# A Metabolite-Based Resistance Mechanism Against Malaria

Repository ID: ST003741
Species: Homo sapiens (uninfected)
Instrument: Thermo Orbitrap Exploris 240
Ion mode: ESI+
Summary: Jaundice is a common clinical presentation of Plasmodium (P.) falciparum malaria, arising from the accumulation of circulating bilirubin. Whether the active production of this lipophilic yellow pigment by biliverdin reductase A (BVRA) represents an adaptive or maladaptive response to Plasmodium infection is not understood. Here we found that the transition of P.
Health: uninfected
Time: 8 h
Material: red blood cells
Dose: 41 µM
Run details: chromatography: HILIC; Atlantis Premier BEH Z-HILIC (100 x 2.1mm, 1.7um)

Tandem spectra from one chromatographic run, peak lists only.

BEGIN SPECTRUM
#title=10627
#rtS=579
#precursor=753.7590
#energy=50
n,mz,RelativeIntensity
1,277.0610,1000
2,278.0623,63
3,295.0654,26
4,515.1487,89
5,516.1530,23
END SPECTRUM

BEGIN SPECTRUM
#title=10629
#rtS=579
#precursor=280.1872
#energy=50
n,mz,RelativeIntensity
1,58.0651,1000
2,84.0807,605
3,120.0812,542
4,154.9226,290
5,183.1500,419
6,206.1517,661
7,280.1867,754
END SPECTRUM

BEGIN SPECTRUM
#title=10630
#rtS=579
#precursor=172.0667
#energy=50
n,mz,RelativeIntensity
1,60.0566,655
2,63.1975,177
3,77.0272,1000
END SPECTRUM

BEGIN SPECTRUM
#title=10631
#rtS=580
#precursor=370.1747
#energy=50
n,mz,RelativeIntensity
1,90.0548,327
2,107.9801,289
3,108.8847,267
4,132.0769,1000
END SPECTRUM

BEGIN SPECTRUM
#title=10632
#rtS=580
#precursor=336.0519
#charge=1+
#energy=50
n,mz,RelativeIntensity
1,94.8521,999
2,317.2437,1000
END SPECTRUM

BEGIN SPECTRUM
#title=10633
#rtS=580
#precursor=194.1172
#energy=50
n,mz,RelativeIntensity
1,58.2314,249
2,66.6837,250
3,135.0439,1000
4,144.4328,234
5,194.1179,524
END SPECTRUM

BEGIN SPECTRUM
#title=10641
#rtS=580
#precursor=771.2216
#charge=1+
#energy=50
n,mz,RelativeIntensity
1,265.9795,58
2,295.0280,116
3,296.0235,1000
4,297.0218,889
5,298.0224,780
6,531.8917,56
7,534.1193,90
8,535.1204,125
9,536.1210,438
END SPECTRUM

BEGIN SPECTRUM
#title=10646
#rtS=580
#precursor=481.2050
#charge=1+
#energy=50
n,mz,RelativeIntensity
1,84.0812,65
2,88.0757,103
3,108.1131,66
4,131.1184,210
5,239.1045,311
6,240.1087,192
7,241.1022,1000
8,242.1058,205
9,243.1061,234
10,281.1820,66
END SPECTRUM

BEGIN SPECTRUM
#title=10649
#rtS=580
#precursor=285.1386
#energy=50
n,mz,RelativeIntensity
1,219.9178,210
2,240.1085,993
3,241.1024,1000
4,269.9523,214
END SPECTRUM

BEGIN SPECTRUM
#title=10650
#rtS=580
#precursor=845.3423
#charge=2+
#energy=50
n,mz,RelativeIntensity
1,239.1066,931
2,261.0876,1000
3,261.9266,313
END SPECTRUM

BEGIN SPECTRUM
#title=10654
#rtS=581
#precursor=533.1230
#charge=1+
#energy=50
n,mz,RelativeIntensity
1,236.9647,22
2,266.9763,31
3,295.0293,94
4,296.0234,216
5,297.0220,1000
6,338.0484,67
END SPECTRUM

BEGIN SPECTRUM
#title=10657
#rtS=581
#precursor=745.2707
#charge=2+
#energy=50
n,mz,RelativeIntensity
1,169.1220,333
2,261.0877,1000
3,277.0623,717
4,311.8611,327
5,321.5833,340
6,326.1660,300
7,567.1211,324
8,582.2526,359
END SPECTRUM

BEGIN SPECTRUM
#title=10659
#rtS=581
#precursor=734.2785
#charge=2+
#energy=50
n,mz,RelativeIntensity
1,239.1058,1000
2,240.1082,93
3,277.0530,696
4,295.0622,114
5,515.1510,547
6,516.1535,183
7,824.8266,56
8,1242.7545,65
END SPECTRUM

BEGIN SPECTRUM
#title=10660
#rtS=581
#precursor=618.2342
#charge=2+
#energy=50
n,mz,RelativeIntensity
1,168.2673,525
2,178.9503,565
3,261.0867,1000
4,267.2853,665
5,453.4374,555
END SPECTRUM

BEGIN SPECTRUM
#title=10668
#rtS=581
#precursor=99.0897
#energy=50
n,mz,RelativeIntensity
1,50.8202,768
2,55.9500,1000
3,59.4113,732
4,79.5157,712
5,85.5465,683
END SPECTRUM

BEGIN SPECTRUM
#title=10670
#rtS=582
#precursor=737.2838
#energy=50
n,mz,RelativeIntensity
1,157.1334,39
2,261.0876,1000
END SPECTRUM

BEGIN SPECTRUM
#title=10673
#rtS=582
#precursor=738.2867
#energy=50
n,mz,RelativeIntensity
1,157.1333,42
2,158.1370,22
3,261.0878,1000
4,262.0907,462
END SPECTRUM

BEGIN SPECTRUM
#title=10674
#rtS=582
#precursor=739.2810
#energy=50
n,mz,RelativeIntensity
1,157.1340,52
2,261.0878,1000
3,262.0908,168
4,263.0843,403
END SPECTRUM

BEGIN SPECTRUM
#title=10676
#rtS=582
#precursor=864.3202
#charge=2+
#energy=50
n,mz,RelativeIntensity
1,155.6150,65
2,226.8324,68
3,260.4923,76
4,261.0880,1000
5,277.0620,583
6,529.4836,62
7,564.9566,70
END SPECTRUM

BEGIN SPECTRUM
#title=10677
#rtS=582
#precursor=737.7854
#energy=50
n,mz,RelativeIntensity
1,157.1336,39
2,261.0877,1000
3,262.0907,62
END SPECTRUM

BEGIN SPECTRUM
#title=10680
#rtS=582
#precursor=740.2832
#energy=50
n,mz,RelativeIntensity
1,106.8482,45
2,261.0877,1000
3,262.0911,629
4,263.0843,517
5,264.0879,176
6,583.2444,48
END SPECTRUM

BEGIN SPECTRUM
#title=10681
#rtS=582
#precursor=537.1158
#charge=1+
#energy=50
n,mz,RelativeIntensity
1,268.9713,45
2,296.0248,90
3,297.0233,354
4,298.0228,123
5,299.0181,1000
6,376.4153,48
7,531.2897,41
8,537.1239,91
END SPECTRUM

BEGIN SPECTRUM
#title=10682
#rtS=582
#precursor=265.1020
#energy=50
n,mz,RelativeIntensity
1,108.8792,47
2,114.0722,156
3,199.2017,39
4,247.0919,1000
5,247.1216,83
END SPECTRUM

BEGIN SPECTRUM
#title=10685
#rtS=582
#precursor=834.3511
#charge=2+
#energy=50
n,mz,RelativeIntensity
1,156.6621,123
2,191.3549,145
3,227.9653,134
4,239.1054,1000
5,240.1094,138
6,520.4063,132
7,688.9034,127
8,899.5822,135
9,1466.0094,162
END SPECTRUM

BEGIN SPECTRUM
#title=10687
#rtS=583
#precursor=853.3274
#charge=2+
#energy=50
n,mz,RelativeIntensity
1,158.5907,37
2,196.9424,39
3,202.1292,40
4,225.6016,46
5,239.1058,1000
6,277.0610,607
7,313.5029,38
8,436.5511,36
9,515.1523,206
END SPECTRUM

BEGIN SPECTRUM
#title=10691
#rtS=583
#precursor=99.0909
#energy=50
n,mz,RelativeIntensity
1,44.3214,828
2,57.3828,889
3,99.0915,1000
END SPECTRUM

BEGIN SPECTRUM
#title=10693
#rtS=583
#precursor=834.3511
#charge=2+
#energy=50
n,mz,RelativeIntensity
1,219.0870,189
2,239.1056,1000
3,1591.6674,177
END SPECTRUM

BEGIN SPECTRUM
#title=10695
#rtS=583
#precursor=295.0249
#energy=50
n,mz,RelativeIntensity
1,106.0460,78
2,221.1925,81
3,234.9683,67
4,264.9776,99
5,295.0258,1000
END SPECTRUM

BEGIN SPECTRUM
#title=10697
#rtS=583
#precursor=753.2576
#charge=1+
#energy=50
n,mz,RelativeIntensity
1,235.9275,333
2,277.0608,657
3,278.0648,427
4,279.0588,1000
5,280.0658,371
6,324.1603,299
END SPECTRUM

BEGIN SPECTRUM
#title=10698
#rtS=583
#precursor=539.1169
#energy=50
n,mz,RelativeIntensity
1,128.0948,94
2,198.9111,36
3,206.2188,39
4,265.9940,37
5,270.9725,54
6,299.0129,71
7,301.0188,1000
8,342.0480,54
9,487.9503,42
10,539.1189,153
END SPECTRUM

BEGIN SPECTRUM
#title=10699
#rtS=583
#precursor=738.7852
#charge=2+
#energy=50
n,mz,RelativeIntensity
1,157.1331,29
2,261.0878,1000
3,262.0907,367
4,263.0843,130
END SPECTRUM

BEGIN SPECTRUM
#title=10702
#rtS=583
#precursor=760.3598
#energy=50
n,mz,RelativeIntensity
1,185.4729,235
2,205.6753,212
3,228.4148,222
4,239.1062,1000
5,283.0700,657
6,284.0721,563
END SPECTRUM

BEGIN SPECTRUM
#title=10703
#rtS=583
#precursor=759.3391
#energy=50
n,mz,RelativeIntensity
1,86.7366,48
2,113.3987,50
3,239.1072,96
4,261.0881,90
5,283.0698,1000
END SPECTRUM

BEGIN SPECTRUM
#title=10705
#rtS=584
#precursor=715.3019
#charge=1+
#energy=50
n,mz,RelativeIntensity
1,88.0757,43
2,131.1178,100
3,152.0373,28
4,239.1058,1000
END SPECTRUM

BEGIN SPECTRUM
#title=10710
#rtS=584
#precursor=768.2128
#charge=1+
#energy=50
n,mz,RelativeIntensity
1,157.1329,440
2,210.1662,199
3,225.8269,205
4,262.0068,707
5,292.0265,1000
6,293.0254,749
7,394.6930,213
8,530.1205,725
END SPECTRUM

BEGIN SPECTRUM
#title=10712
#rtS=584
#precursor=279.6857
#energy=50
n,mz,RelativeIntensity
1,58.0650,1000
2,75.0947,433
3,84.0805,534
4,120.0808,512
5,183.1491,524
6,206.1513,685
END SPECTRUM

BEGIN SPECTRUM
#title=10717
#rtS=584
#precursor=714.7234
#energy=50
n,mz,RelativeIntensity
1,88.0755,42
2,131.1177,118
3,143.1187,21
4,239.1058,1000
END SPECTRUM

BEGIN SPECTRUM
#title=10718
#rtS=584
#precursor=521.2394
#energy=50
n,mz,RelativeIntensity
1,56.3079,113
2,110.5380,104
3,111.1569,92
4,179.9406,110
5,279.1241,112
6,283.0695,1000
7,427.6212,115
END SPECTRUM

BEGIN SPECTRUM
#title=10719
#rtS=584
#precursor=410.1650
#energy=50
n,mz,RelativeIntensity
1,53.0523,403
2,156.0511,410
3,227.9969,397
4,239.1064,1000
END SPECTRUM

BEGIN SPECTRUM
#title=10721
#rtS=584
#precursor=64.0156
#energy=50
n,mz,RelativeIntensity
1,49.3213,1000
END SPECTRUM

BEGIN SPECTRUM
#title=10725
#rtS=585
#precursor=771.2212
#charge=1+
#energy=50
n,mz,RelativeIntensity
1,264.9799,37
2,293.0099,58
3,295.0253,1000
4,336.0537,46
5,533.1241,287
END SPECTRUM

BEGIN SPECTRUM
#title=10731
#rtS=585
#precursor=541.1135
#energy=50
n,mz,RelativeIntensity
1,97.0763,123
2,264.9395,94
3,300.8192,100
4,303.0161,1000
5,541.1123,198
END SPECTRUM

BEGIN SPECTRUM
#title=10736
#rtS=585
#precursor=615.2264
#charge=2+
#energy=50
n,mz,RelativeIntensity
1,239.1063,1000
2,277.0535,511
3,515.1530,858
END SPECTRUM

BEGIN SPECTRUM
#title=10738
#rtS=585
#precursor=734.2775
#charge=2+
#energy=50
n,mz,RelativeIntensity
1,173.9297,312
2,239.1057,1000
3,277.0526,411
4,494.9879,347
5,515.1560,540
6,517.1487,399
END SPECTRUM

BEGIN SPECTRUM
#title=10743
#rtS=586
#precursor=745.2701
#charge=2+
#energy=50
n,mz,RelativeIntensity
1,152.8265,172
2,261.0878,1000
3,277.0596,300
4,394.1092,205
5,704.5118,191
END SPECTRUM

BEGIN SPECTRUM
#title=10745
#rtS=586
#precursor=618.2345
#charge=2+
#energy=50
n,mz,RelativeIntensity
1,159.3656,318
2,195.2029,297
3,261.0878,1000
4,306.0150,356
5,309.8763,286
6,314.4987,320
7,404.5609,278
8,580.1260,337
9,765.3011,317
10,1030.7961,317
END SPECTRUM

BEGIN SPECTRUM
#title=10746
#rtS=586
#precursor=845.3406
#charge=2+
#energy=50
n,mz,RelativeIntensity
1,150.0511,633
2,161.6648,661
3,184.5407,731
4,196.0990,654
5,207.0566,632
6,239.1057,1000
7,261.0906,918
8,404.4995,693
9,638.9112,750
END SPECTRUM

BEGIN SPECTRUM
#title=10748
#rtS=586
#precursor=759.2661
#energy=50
n,mz,RelativeIntensity
1,261.0877,99
2,283.0288,30
3,283.0695,1000
4,283.1107,21
END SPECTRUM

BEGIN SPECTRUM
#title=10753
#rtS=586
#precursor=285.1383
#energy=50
n,mz,RelativeIntensity
1,108.0767,141
2,159.1053,131
3,191.8914,141
4,240.1091,846
5,241.1018,1000
6,254.0709,147
END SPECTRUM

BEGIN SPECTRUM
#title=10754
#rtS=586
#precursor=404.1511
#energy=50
n,mz,RelativeIntensity
1,64.6435,686
2,90.5783,730
3,135.0365,731
4,185.8285,773
5,247.2261,799
6,321.6496,1000
END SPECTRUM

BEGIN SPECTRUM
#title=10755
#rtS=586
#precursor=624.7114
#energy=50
n,mz,RelativeIntensity
1,66.2109,1000
2,95.8703,817
3,113.6064,831
4,150.7542,805
5,171.1600,830
6,197.0487,831
END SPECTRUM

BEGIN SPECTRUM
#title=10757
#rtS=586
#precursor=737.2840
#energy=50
n,mz,RelativeIntensity
1,157.1334,37
2,261.0877,1000
END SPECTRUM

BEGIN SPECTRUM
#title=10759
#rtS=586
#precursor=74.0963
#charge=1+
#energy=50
n,mz,RelativeIntensity
1,46.0650,108
2,74.0963,1000
END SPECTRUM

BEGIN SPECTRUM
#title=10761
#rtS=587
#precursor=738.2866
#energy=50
n,mz,RelativeIntensity
1,157.1335,44
2,261.0877,1000
3,262.0908,460
END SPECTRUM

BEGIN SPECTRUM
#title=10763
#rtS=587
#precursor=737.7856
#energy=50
n,mz,RelativeIntensity
1,157.1337,38
2,261.0877,1000
3,262.0905,60
END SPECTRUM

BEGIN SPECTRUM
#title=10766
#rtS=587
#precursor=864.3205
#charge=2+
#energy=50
n,mz,RelativeIntensity
1,228.4189,449
2,261.0880,1000
END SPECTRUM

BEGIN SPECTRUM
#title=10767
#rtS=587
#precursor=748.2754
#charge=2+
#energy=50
n,mz,RelativeIntensity
1,261.0880,995
2,283.0707,1000
3,368.4070,552
4,370.4075,454
END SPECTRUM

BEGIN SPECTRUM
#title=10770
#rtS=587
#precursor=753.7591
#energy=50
n,mz,RelativeIntensity
1,86.8625,64
2,146.0192,73
3,165.0013,66
4,277.0612,1000
5,515.1499,194
END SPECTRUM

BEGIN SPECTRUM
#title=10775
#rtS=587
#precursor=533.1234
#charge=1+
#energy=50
n,mz,RelativeIntensity
1,103.0188,55
2,113.0732,44
3,134.0372,52
4,295.0252,65
5,296.0237,1000
6,337.0512,64
7,443.1855,45
END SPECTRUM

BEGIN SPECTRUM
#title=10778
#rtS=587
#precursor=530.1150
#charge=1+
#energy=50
n,mz,RelativeIntensity
1,253.0025,737
2,262.0094,1000
3,293.0247,940
4,298.2156,783
END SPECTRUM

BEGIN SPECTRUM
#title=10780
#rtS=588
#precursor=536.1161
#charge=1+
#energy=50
n,mz,RelativeIntensity
1,62.0622,180
2,194.9025,201
3,277.0564,219
4,299.0471,1000
END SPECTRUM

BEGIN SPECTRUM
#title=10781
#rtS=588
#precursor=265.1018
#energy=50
n,mz,RelativeIntensity
1,97.2389,149
2,114.0722,154
3,144.2984,123
4,247.0921,1000
END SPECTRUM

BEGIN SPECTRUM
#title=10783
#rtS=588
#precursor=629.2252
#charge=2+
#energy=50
n,mz,RelativeIntensity
1,146.2610,753
2,155.8641,784
3,188.9317,739
4,283.4572,1000
END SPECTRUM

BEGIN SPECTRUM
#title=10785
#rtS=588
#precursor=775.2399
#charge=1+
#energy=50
n,mz,RelativeIntensity
1,100.3403,332
2,105.7697,325
3,125.8263,310
4,292.3913,297
5,299.0449,1000
6,452.3927,318
END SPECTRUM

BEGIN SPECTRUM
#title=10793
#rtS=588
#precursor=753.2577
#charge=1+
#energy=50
n,mz,RelativeIntensity
1,108.3447,583
2,127.0255,596
3,172.7099,609
4,193.6892,625
5,277.0597,1000
END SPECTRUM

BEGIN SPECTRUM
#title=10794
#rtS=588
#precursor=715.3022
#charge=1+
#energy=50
n,mz,RelativeIntensity
1,192.9790,667
2,618.9849,1000
3,630.1209,771
4,651.9547,812
END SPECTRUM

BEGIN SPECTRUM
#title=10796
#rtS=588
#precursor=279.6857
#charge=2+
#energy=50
n,mz,RelativeIntensity
1,60.0806,139
2,70.0652,146
3,84.0808,359
4,120.0810,247
5,183.1494,307
6,206.1524,470
7,279.6859,1000
8,288.0260,135
9,394.4609,122
10,407.6657,113
END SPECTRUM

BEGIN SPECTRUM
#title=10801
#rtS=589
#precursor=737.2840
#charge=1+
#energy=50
n,mz,RelativeIntensity
1,346.2133,1000
2,403.1577,848
3,677.9266,937
4,694.9341,878
END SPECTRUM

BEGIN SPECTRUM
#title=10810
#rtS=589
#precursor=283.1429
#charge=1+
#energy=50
n,mz,RelativeIntensity
1,88.0759,57
2,89.0598,36
3,131.1179,109
4,239.1057,1000
END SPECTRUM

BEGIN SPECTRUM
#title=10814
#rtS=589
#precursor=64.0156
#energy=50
n,mz,RelativeIntensity
1,40.0946,874
2,47.9222,842
3,60.3265,1000
END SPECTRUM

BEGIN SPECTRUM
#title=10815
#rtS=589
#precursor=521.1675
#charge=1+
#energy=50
n,mz,RelativeIntensity
1,62.5882,490
2,72.3062,520
3,83.6636,450
4,95.8325,523
5,283.0710,1000
END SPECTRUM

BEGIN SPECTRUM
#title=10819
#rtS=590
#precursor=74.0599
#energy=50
n,mz,RelativeIntensity
1,46.0650,1000
END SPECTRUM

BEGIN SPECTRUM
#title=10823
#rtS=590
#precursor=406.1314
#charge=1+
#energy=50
n,mz,RelativeIntensity
1,170.2204,586
2,178.0624,500
3,245.1682,605
4,258.9739,581
5,334.0485,502
6,406.1338,1000
END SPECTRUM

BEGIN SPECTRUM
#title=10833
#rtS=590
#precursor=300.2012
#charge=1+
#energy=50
n,mz,RelativeIntensity
1,78.1014,812
2,105.0067,922
3,117.8824,837
4,120.9212,846
5,145.1854,886
6,222.1888,862
7,263.7285,829
8,285.7273,864
9,286.8262,842
10,297.8414,1000
END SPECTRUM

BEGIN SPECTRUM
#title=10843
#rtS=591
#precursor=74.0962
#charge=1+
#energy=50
n,mz,RelativeIntensity
1,46.0650,111
2,74.0963,1000
END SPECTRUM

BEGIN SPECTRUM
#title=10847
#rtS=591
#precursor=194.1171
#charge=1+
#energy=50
n,mz,RelativeIntensity
1,58.0652,243
2,63.8914,63
3,107.0491,270
4,135.0438,1000
5,194.1168,517
END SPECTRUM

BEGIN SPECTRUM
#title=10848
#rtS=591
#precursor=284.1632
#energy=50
n,mz,RelativeIntensity
1,101.7696,631
2,170.3992,642
3,239.1075,1000
4,240.1090,855
END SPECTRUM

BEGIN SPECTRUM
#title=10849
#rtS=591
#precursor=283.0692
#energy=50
n,mz,RelativeIntensity
1,62.3133,178
2,89.0599,224
3,90.7852,167
4,112.4747,229
5,180.3663,168
6,239.1062,1000
7,283.0703,470
END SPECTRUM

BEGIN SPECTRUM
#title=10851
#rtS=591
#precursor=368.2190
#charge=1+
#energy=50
n,mz,RelativeIntensity
1,51.3209,799
2,61.9038,912
3,65.7243,866
4,207.3246,876
5,254.9327,1000
END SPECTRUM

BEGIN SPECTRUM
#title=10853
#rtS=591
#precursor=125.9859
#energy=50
n,mz,RelativeIntensity
1,80.0499,293
2,81.0336,219
3,108.0443,1000
END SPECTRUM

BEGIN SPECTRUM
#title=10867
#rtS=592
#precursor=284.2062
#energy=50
n,mz,RelativeIntensity
1,80.3688,893
2,93.6162,783
3,100.8080,700
4,118.9908,718
5,201.1178,790
6,239.1049,1000
END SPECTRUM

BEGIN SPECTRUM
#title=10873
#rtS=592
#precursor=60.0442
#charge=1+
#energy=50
n,mz,RelativeIntensity
1,42.0338,23
2,43.0178,353
3,55.8753,11
4,57.3549,11
5,60.0443,1000
END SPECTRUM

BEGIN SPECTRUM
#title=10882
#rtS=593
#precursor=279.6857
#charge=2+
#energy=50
n,mz,RelativeIntensity
1,70.0651,243
2,84.0805,194
3,84.7954,103
4,90.6638,98
5,120.0808,146
6,183.1493,322
7,206.1515,506
8,279.6854,1000
9,306.2187,190
10,345.5782,109
END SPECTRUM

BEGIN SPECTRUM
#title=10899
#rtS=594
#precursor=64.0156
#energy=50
n,mz,RelativeIntensity
1,41.6899,882
2,53.1087,1000
3,53.8943,773
4,60.4973,874
END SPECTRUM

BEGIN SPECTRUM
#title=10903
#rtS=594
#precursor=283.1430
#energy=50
n,mz,RelativeIntensity
1,54.9785,268
2,239.1062,1000
3,267.0996,276
END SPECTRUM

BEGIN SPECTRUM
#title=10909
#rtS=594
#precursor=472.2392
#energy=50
n,mz,RelativeIntensity
1,63.9144,485
2,84.0804,513
3,86.0963,1000
4,218.9695,420
END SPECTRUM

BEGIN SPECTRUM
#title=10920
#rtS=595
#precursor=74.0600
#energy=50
n,mz,RelativeIntensity
1,46.0651,1000
2,74.0600,53
END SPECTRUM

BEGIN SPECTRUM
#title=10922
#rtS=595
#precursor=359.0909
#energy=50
n,mz,RelativeIntensity
1,56.0080,90
2,56.0332,88
3,106.8944,98
4,191.0404,1000
END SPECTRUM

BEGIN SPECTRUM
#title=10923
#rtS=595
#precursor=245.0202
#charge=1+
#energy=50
n,mz,RelativeIntensity
1,60.5743,463
2,62.8664,432
3,116.9981,1000
4,117.9828,809
5,163.8337,488
6,180.6850,462
7,231.6572,539
END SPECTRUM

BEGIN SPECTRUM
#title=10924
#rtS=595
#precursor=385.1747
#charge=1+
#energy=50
n,mz,RelativeIntensity
1,92.8893,332
2,106.1449,390
3,168.8420,397
4,191.2164,364
5,239.1057,1000
6,377.2550,403
END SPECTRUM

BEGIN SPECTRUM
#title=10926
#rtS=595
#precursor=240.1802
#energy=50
n,mz,RelativeIntensity
1,89.0592,695
2,132.1215,1000
3,152.0377,658
4,202.1283,616
5,206.9163,614
END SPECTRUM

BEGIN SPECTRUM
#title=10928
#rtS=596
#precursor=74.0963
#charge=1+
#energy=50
n,mz,RelativeIntensity
1,46.0651,107
2,74.0964,1000
END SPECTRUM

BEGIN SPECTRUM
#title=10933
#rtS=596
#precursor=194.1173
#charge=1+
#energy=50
n,mz,RelativeIntensity
1,58.0651,289
2,77.9697,65
3,107.0491,188
4,135.0441,1000
5,194.1175,570
END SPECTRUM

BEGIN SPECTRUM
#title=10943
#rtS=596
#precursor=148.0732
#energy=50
n,mz,RelativeIntensity
1,56.0496,31
2,57.0528,23
3,84.0443,408
4,85.0476,1000
5,102.0744,39
6,130.0501,50
7,131.0535,528
END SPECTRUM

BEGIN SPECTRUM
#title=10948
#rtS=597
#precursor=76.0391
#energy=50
n,mz,RelativeIntensity
1,43.7253,399
2,70.8456,519
3,76.0395,1000
END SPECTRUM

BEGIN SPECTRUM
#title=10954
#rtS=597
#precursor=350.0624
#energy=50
n,mz,RelativeIntensity
1,99.9717,349
2,116.9984,1000
3,117.9825,749
4,160.0035,612
5,187.9977,280
6,203.9938,354
END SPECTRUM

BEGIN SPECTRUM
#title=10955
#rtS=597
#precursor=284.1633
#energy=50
n,mz,RelativeIntensity
1,52.4956,897
2,75.3947,901
3,99.3127,1000
4,138.0914,836
END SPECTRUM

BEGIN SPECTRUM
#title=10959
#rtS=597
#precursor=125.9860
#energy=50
n,mz,RelativeIntensity
1,50.1681,200
2,53.1911,217
3,63.6210,230
4,80.0493,234
5,108.0443,1000
6,110.3958,196
END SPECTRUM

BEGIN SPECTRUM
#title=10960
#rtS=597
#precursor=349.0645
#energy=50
n,mz,RelativeIntensity
1,115.9889,171
2,116.0005,460
3,116.9853,208
4,134.0389,178
5,159.0062,1000
END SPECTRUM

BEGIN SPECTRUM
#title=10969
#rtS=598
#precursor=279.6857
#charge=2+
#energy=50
n,mz,RelativeIntensity
1,68.3713,185
2,81.1218,189
3,98.2796,169
4,120.0812,178
5,183.1493,210
6,206.1517,552
7,277.8268,236
8,279.6866,1000
9,306.2172,204
10,439.8030,198
END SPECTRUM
